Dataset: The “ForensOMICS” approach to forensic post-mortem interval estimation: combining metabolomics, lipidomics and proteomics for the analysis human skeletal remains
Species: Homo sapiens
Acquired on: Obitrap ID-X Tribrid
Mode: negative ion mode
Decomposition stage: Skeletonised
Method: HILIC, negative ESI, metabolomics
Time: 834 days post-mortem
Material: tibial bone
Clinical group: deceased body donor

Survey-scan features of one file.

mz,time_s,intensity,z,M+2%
384.873,167,7.8e4,-,-
565.394,167,6.5e4,-,-
496.338,167,5.8e4,-,-
374.289,167,5.1e4,-,-
471.299,167,5.0e4,-,-
375.147,167,4.6e4,-,-
541.395,167,4.4e4,-,-
368.258,167,4.3e4,-,-
874.515,167,4.2e4,-,-
465.393,167,3.9e4,-,-
752.495,168,2.0e5,1,21
477.302,168,1.5e5,-,-
485.289,168,1.3e5,-,-
540.363,168,1.2e5,1,-
353.304,168,1.0e5,-,-
595.491,168,9.8e4,1,-
524.368,168,9.6e4,-,-
398.289,168,8.9e4,-,-
402.284,168,8.9e4,-,-
555.409,168,8.2e4,-,-
417.857,168,6.4e4,-,-
525.450,168,6.1e4,-,-
467.408,168,5.2e4,-,-
441.280,168,4.9e4,-,-
451.377,168,4.7e4,-,-
621.420,168,4.6e4,-,-
612.297,168,3.9e4,-,-
701.591,168,1.4e5,1,-
483.300,168,1.2e5,1,-
549.417,168,1.0e5,-,-
456.342,168,1.0e5,-,-
664.463,168,9.1e4,1,-
650.353,168,7.7e4,-,-
684.426,168,7.6e4,-,-
698.449,168,7.2e4,-,-
601.277,168,7.0e4,-,-
616.459,168,6.1e4,-,-
610.388,168,5.8e4,-,-
422.337,168,5.7e4,-,-
1111.000,168,5.4e4,-,-
640.462,168,4.6e4,-,-
823.533,168,4.2e4,-,-
731.141,168,3.5e4,-,-
504.342,169,2.1e5,-,-
678.478,169,1.5e5,-,-
568.360,169,1.2e5,-,-
590.444,169,9.5e4,-,-
594.852,169,9.4e4,-,-
386.289,169,8.9e4,-,-
381.335,169,8.8e4,-,-
755.528,169,7.7e4,-,-
815.513,169,7.4e4,-,-
561.377,169,7.4e4,-,-
573.449,169,7.1e4,-,-
662.839,169,7.1e4,-,-
583.473,169,7.0e4,-,-
369.185,169,7.0e4,-,-
441.332,169,6.9e4,-,-
624.433,169,6.8e4,-,-
859.532,169,6.7e4,-,-
609.420,169,6.5e4,1,-
459.195,169,6.2e4,-,-
1125.622,169,6.1e4,1,-
362.939,169,6.0e4,-,-
552.382,169,6.0e4,-,-
763.531,169,6.0e4,-,-
535.383,169,5.9e4,-,-
519.369,169,5.9e4,-,-
735.496,169,5.8e4,-,-
512.368,169,5.8e4,-,-
383.315,169,5.0e4,-,-
589.446,169,4.1e4,-,-
696.488,169,4.1e4,-,-
497.418,169,4.1e4,-,-
420.282,169,3.9e4,-,-
377.180,169,3.7e4,-,-
536.385,169,3.7e4,-,-
455.304,169,3.5e4,-,-
455.248,170,1.6e5,1,-
491.317,170,1.4e5,1,-
451.309,170,1.3e5,1,-
397.330,170,1.1e5,-,-
650.447,170,1.1e5,-,-
659.544,170,1.0e5,1,-
375.255,170,9.9e4,-,-
423.143,170,9.7e4,-,-
554.368,170,8.0e4,-,-
805.619,170,7.6e4,-,-
533.453,170,7.5e4,-,-
737.515,170,7.5e4,-,-
520.848,170,7.4e4,-,-
615.499,170,7.4e4,-,-
439.352,170,7.2e4,-,-
656.882,170,5.7e4,-,-
657.138,170,5.7e4,-,-
725.125,170,5.6e4,-,-
562.267,170,5.6e4,-,-
651.355,170,5.6e4,-,-
669.430,170,5.6e4,-,-
375.208,170,5.5e4,-,-
